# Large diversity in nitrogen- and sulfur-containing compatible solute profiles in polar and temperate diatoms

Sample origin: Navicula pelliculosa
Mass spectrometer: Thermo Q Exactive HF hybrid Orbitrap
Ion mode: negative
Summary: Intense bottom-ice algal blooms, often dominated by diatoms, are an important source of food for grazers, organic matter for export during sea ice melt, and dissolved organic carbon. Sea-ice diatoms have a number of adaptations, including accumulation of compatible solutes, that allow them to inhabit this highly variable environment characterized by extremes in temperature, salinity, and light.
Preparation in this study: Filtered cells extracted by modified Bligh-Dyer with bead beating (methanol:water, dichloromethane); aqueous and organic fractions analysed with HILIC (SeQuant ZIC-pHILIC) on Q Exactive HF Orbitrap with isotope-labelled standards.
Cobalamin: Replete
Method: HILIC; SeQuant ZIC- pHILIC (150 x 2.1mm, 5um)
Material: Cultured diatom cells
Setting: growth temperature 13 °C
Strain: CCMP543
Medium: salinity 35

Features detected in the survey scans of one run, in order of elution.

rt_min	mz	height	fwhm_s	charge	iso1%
9.31	257.939	1.1e5	85	-	-
9.31	184.062	8.5e4	12	-	-
9.31	108.936	4.3e4	8	-	-
9.33	249.938	2.8e5	12	-	-
9.33	147.067	1.4e5	13	-	-
9.33	179.034	1.4e5	11	-	-
9.33	251.935	9.9e4	7	-	-
9.33	105.018	9.1e4	20	-	-
9.33	227.457	7.7e4	13	-	-
9.33	138.019	5.6e4	54	-	-
9.33	259.130	3.5e4	9	-	-
9.34	247.941	2.9e5	13	-	-
9.34	366.990	2.9e5	11	-	-
9.34	188.092	2.3e5	12	-	-
9.34	103.003	1.1e5	12	-	-
9.34	185.082	1.1e5	8	-	-
9.34	381.141	8.6e4	7	-	-
9.34	189.994	8.2e4	8	-	-
9.34	231.124	7.2e4	8	-	-
9.34	424.948	6.2e4	4	-	-
9.34	162.078	6.2e4	8	-	-
9.34	146.035	5.7e4	12	-	-
9.36	211.977	6.2e5	12	-	-
9.36	167.020	5.3e5	14	-	-
9.36	144.029	3.9e5	13	-	-
9.36	215.092	1.5e5	12	-	-
9.36	311.040	1.2e5	6	-	-
9.36	486.038	1.2e5	6	-	-
9.36	269.936	8.6e4	11	-	-
9.36	273.102	6.9e4	6	-	-
9.37	145.051	4.4e5	8	-	-
9.37	167.836	3.5e5	12	-	-
9.37	85.028	2.8e5	18	-	-
9.37	368.987	1.5e5	10	-	-
9.37	213.961	1.4e5	12	-	-
9.37	99.008	1.0e5	12	-	-
9.37	92.959	8.5e4	19	-	-
9.37	216.089	7.8e4	10	-	-
9.37	190.073	7.6e4	8	-	-
9.37	228.089	7.2e4	7	-	-
9.37	179.056	6.1e4	9	-	-
9.39	110.035	1.6e5	13	-	-
9.39	198.078	1.4e5	13	-	-
9.39	95.024	1.3e5	11	-	-
9.39	180.066	1.1e5	10	-	-
9.39	388.984	9.8e4	9	-	-
9.39	329.025	8.2e4	9	-	-
9.39	100.003	6.8e4	16	-	-
9.39	107.037	5.5e4	12	-	-
9.40	169.833	4.4e5	13	-	-
9.40	211.964	2.4e5	14	-	-
9.40	327.028	1.4e5	11	-	-
9.40	189.077	1.4e5	13	-	-
9.40	88.987	1.1e5	7	-	-
9.40	333.021	8.4e4	9	-	-
9.40	310.047	7.1e4	4	-	-
9.40	508.033	6.8e4	6	-	-
9.41	165.040	4.0e5	18	-	-
9.41	237.125	3.7e5	16	1	16
9.41	203.092	3.6e5	12	-	-
9.41	61.115	3.3e5	9	-	-
9.41	144.056	2.4e5	4	-	-
9.41	175.062	2.3e5	25	-	-
9.41	159.067	2.1e5	13	-	-
9.41	150.066	1.8e5	13	-	-
9.41	90.009	1.8e5	11	-	-
9.41	171.831	1.8e5	15	-	-
9.41	130.022	1.5e5	12	-	-
9.41	93.008	1.3e5	10	-	-
9.41	172.062	1.2e5	12	-	-
9.41	202.073	1.1e5	6	-	-
9.41	162.067	1.1e5	12	-	-
9.41	225.089	9.8e4	10	-	-
9.41	228.010	7.3e4	6	-	-
9.41	146.024	6.6e4	8	-	-
9.43	136.891	6.3e5	18	-	-
9.43	213.973	2.4e5	12	-	-
9.43	130.956	2.1e5	7	-	-
9.43	243.028	2.0e5	18	-	-
9.43	168.836	2.0e5	15	-	-
9.43	288.909	1.4e5	4	-	-
9.43	242.104	1.2e5	12	-	-
9.43	107.024	1.2e5	16	-	-
9.43	132.953	1.1e5	4	-	-
9.43	197.808	9.1e4	4	-	-
9.43	138.066	8.9e4	14	-	-
9.43	225.953	7.5e4	8	-	-
9.43	121.040	7.2e4	14	-	-
9.43	256.236	6.8e4	16	-	-
9.44	163.024	3.1e5	12	-	-
9.44	232.925	1.9e5	5	-	-
9.44	147.029	1.8e5	12	-	-
9.44	209.934	1.5e5	9	-	-
9.44	287.066	1.0e5	12	-	-
9.44	108.019	1.0e5	11	-	-
9.44	177.078	9.8e4	12	-	-
9.44	111.019	8.9e4	15	-	-
9.46	286.912	2.7e5	6	-	-
9.46	170.833	2.7e5	17	-	-
9.46	223.956	1.5e5	11	-	-
9.46	201.077	1.5e5	6	-	-
9.46	263.919	9.7e4	8	-	-
9.47	75.008	5.3e5	22	-	-
9.47	115.052	2.2e5	15	-	-
9.47	238.996	1.9e5	6	-	-
9.47	191.056	1.4e5	20	-	-
9.47	225.017	1.3e5	16	-	-
9.47	132.899	1.3e5	15	-	-
9.47	137.891	1.2e5	9	-	-
9.47	174.828	1.1e5	5	-	-
9.50	112.039	2.3e5	22	-	-
9.50	172.830	2.0e5	7	-	-
9.50	101.023	1.7e5	21	-	-
9.50	117.018	1.7e5	12	-	-
9.50	89.023	1.6e5	31	-	-
9.50	190.012	1.6e5	9	-	-
9.52	60.980	2.5e5	8	-	-
9.52	119.946	1.8e5	11	-	-
9.52	227.456	1.8e5	12	-	-
9.52	88.003	1.6e5	9	-	-
9.52	143.107	1.3e5	30	-	-
9.52	844.596	1.2e5	8	-	-
9.52	115.039	1.1e5	22	-	-
9.53	154.035	3.4e5	13	-	-
9.53	182.930	2.0e5	4	-	-
9.53	146.965	1.7e5	14	-	-
9.53	95.975	1.4e5	22	-	-
9.53	61.010	1.3e5	14	-	-
9.53	142.050	9.5e4	8	-	-
9.55	172.046	3.8e5	14	-	-
9.55	112.998	1.6e5	60	-	-
9.55	214.080	1.2e5	12	-	-
9.55	101.060	1.2e5	16	-	-
9.56	61.002	4.5e5	7	-	-
9.56	116.927	3.9e5	7	-	-
9.56	131.035	3.5e5	12	-	-
9.56	173.046	1.4e5	22	-	-
9.58	148.051	2.8e5	4	-	-
9.58	167.057	1.3e5	12	-	-
9.58	172.014	9.6e4	6	-	-
9.58	100.932	8.0e4	6	-	-
9.59	269.100	2.0e5	13	-	-
9.61	145.051	5.8e5	8	-	-
9.61	110.035	2.3e5	11	-	-
9.61	95.024	1.9e5	5	-	-
9.61	138.066	1.8e5	24	-	-
9.61	152.020	1.7e5	12	-	-
9.61	125.035	1.1e5	4	-	-
9.62	60.869	5.0e5	20	-	-
9.64	123.901	2.4e5	42	-	-
9.64	115.075	1.5e5	86	-	-
9.64	72.992	1.3e5	17	-	-
9.65	87.044	1.8e5	25	-	-
9.65	87.019	1.1e5	21	-	-
9.67	114.935	2.9e5	34	-	-
9.67	102.055	1.8e5	63	-	-
9.68	73.028	1.3e5	10	-	-
9.70	116.933	1.6e5	40	-	-
9.70	164.035	1.4e5	17	-	-
9.71	173.081	2.6e5	14	-	-
9.73	61.027	2.9e5	23	-	-
9.73	77.968	1.2e5	6	-	-
9.73	163.024	7.3e4	4	-	-
9.74	227.457	2.0e5	28	-	-
9.74	206.163	1.0e5	13	-	-
9.76	61.017	5.1e5	11	-	-
9.76	346.872	1.3e5	7	-	-
9.77	60.956	2.6e5	8	-	-
9.77	163.062	2.6e5	11	-	-
9.77	491.094	2.0e5	9	-	-
9.77	157.012	1.2e5	6	-	-
9.79	61.115	5.6e5	22	-	-
9.79	152.995	1.1e5	9	-	-
9.80	283.265	4.3e5	107	-	-
9.80	60.979	2.6e5	9	-	-
9.80	60.977	2.1e5	20	-	-
9.80	112.984	9.3e4	8	-	-
9.83	267.025	3.9e5	14	-	-
9.83	114.935	2.6e5	28	-	-
9.83	60.974	2.0e5	23	-	-
9.83	61.009	2.0e5	26	-	-
9.83	96.008	1.9e5	109	-	-
9.83	146.071	1.2e5	11	-	-
9.85	92.024	5.8e5	4	-	-
9.85	65.013	5.5e5	12	-	-
9.85	131.035	5.0e5	6	-	-
9.85	82.040	4.9e5	4	-	-
9.85	82.029	4.3e5	8	-	-
9.85	130.040	4.0e5	7	-	-
9.85	136.051	3.9e5	14	-	-
9.85	134.035	3.6e5	8	-	-
9.85	171.067	3.3e5	9	-	-
9.85	105.045	3.2e5	11	-	-
9.85	123.055	3.1e5	5	-	-
9.85	133.051	3.0e5	11	-	-
9.85	61.027	2.9e5	10	-	-
9.85	159.067	2.9e5	9	-	-
9.85	65.997	2.8e5	6	-	-
9.85	186.078	2.8e5	10	-	-
9.85	124.051	2.7e5	7	-	-
